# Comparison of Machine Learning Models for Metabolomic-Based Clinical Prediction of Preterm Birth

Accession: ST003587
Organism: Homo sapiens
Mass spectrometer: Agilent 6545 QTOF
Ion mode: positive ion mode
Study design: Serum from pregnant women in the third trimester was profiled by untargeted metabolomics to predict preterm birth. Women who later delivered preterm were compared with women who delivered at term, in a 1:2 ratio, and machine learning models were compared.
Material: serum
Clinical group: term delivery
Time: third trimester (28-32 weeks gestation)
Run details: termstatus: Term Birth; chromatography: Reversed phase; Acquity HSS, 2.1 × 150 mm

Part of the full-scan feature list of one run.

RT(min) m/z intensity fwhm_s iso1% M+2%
8.92 652.430 7.2e2 12 - -
8.93 335.182 2.7e3 4 20 -
8.93 363.213 8.7e2 4 - -
8.93 359.218 3.7e3 4 19 -
8.93 296.160 1.9e3 5 - -
8.93 251.198 1.3e3 5 - -
8.93 267.155 9.1e2 7 - -
8.93 305.171 8.2e2 5 - -
8.93 294.206 7.5e2 4 - -
8.93 331.186 7.2e2 5 - -
8.93 351.176 6.7e2 6 - -
8.93 297.165 6.4e2 4 - -
8.94 285.106 5.1e3 3 12 -
8.94 607.401 2.8e3 11 31 -
8.94 483.254 1.1e3 3 22 -
8.94 569.327 9.6e2 3 34 -
8.94 365.192 8.4e2 5 - -
8.94 423.197 6.8e2 4 - -
8.94 306.205 6.5e2 3 - -
8.94 459.194 6.3e2 3 - -
8.94 289.137 2.1e3 3 - -
8.94 353.093 1.0e3 2 - -
8.94 257.114 8.8e2 4 - -
8.94 284.116 8.3e2 4 - -
8.94 273.143 8.3e2 4 - -
8.94 276.195 6.3e2 4 - -
8.95 226.951 4.6e3 2 - -
8.95 299.080 2.8e3 5 15 -
8.95 90.976 2.4e3 3 - -
8.95 238.110 2.3e3 4 - -
8.95 297.109 1.8e3 4 18 41
8.95 107.967 1.6e3 6 - -
8.95 288.921 8.7e2 3 - -
8.95 243.941 8.5e2 3 - -
8.95 501.175 7.9e2 3 - -
8.95 265.072 7.6e2 3 - -
8.95 396.240 7.6e2 3 - -
8.95 361.196 7.6e2 5 - -
8.95 333.059 6.8e2 2 - -
8.95 380.255 6.7e2 7 - -
8.95 253.107 6.5e2 3 - -
8.95 220.934 6.3e2 3 - -
8.95 197.085 2.0e3 4 - -
8.95 271.086 2.0e3 4 20 29
8.95 203.101 1.5e3 3 - -
8.95 285.146 1.4e3 4 - -
8.95 421.119 1.1e3 3 - -
8.96 278.208 2.3e3 7 22 -
8.96 244.128 1.4e3 4 - -
8.96 243.090 1.0e3 4 - -
8.96 343.186 9.9e2 5 - -
8.96 357.202 2.5e3 3 26 -
8.96 447.195 1.6e3 3 - -
8.96 341.132 1.3e3 3 - -
8.96 353.191 1.2e3 5 - -
8.96 309.145 7.5e2 3 - -
8.97 327.192 2.4e3 11 - -
8.97 319.150 2.3e3 3 22 -
8.97 249.182 9.8e2 6 - -
8.97 135.116 8.4e2 5 - -
8.98 497.271 4.7e3 4 21 -
8.98 191.179 2.0e3 4 19 -
8.98 420.257 9.8e2 3 - -
8.98 465.244 8.6e2 3 - -
8.98 153.127 6.9e2 5 - -
8.98 209.190 5.0e3 4 12 -
8.98 235.167 2.3e3 6 18 -
8.99 144.585 7.2e2 4 - -
8.99 563.375 4.1e3 11 - -
8.99 274.179 1.3e3 4 27 -
9.00 261.145 7.6e2 4 - -
9.00 119.085 1.4e3 3 - -
9.00 851.395 1.4e3 3 53 -
9.00 227.083 1.0e3 3 32 -
9.01 453.166 4.7e3 4 23 9
9.01 363.176 1.4e3 5 23 -
9.01 234.148 1.1e3 4 - -
9.01 490.289 4.6e3 4 21 -
9.01 253.631 3.1e3 4 23 -
9.01 460.267 2.0e3 4 - -
9.01 417.262 7.4e2 20 - -
9.01 520.320 6.4e2 15 - -
9.02 329.207 2.7e3 6 20 -
9.02 285.203 1.2e3 4 - -
9.02 323.157 7.1e2 5 - -
9.02 311.159 7.1e2 6 - -
9.02 564.377 1.0e3 11 - -
9.04 295.188 1.0e3 8 - -
9.04 298.176 6.5e2 3 - -
9.04 186.185 2.8e3 4 13 -
9.04 204.090 1.5e3 4 26 -
9.04 569.328 1.4e3 4 34 -
9.04 498.307 9.1e2 10 - -
9.04 187.585 8.7e2 4 - -
9.04 407.181 7.0e2 5 - -
9.04 310.234 6.9e2 4 - -
9.05 224.603 2.8e3 4 31 -
9.05 759.426 1.2e3 3 38 -
9.05 379.171 1.1e3 6 - -
9.05 287.161 8.3e2 5 - -
